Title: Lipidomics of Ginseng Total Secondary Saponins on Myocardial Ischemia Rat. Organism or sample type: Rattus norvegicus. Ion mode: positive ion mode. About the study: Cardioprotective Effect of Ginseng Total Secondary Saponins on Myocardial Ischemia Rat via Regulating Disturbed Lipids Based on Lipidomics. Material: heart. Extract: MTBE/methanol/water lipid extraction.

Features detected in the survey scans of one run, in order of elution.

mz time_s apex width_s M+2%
435.141 148 4.9e3 8 -
444.202 198 2.8e3 4 -
809.622 205 5.7e3 6 -
453.343 209 7.2e3 6 -
599.548 225 3.0e3 5 -
415.169 234 5.4e3 5 -
702.496 238 2.0e3 25 -
696.537 245 1.9e3 8 -
702.496 263 1.7e3 9 -
815.580 265 2.6e3 22 -
809.411 272 4.1e3 11 -
701.493 298 9.1e3 6 -
696.537 298 2.8e3 7 -
574.924 300 2.7e3 6 -
503.049 306 6.8e3 11 -
814.577 332 7.3e3 33 -
855.182 332 1.8e3 8 -
793.598 340 1.9e3 17 -
820.236 346 2.7e3 4 -
752.250 346 2.7e3 15 -
546.262 355 7.1e3 6 -
831.419 356 8.9e3 4 -
591.255 356 8.6e3 4 -
960.390 358 3.8e3 9 -
547.254 358 3.2e3 8 -
594.160 363 2.8e3 15 -
720.223 367 3.6e3 6 -
491.212 367 2.2e3 11 -
489.214 369 3.7e3 11 -
590.237 369 1.8e3 18 -
420.241 378 4.9e3 8 -
667.103 384 3.7e3 5 -
809.621 384 3.2e3 9 -
450.291 396 2.3e3 6 -
676.234 397 3.3e3 11 -
616.176 398 6.5e3 16 -
468.308 404 5.3e3 4 -
663.290 404 3.8e3 12 -
809.621 408 1.8e3 9 -
604.272 410 6.4e3 19 -
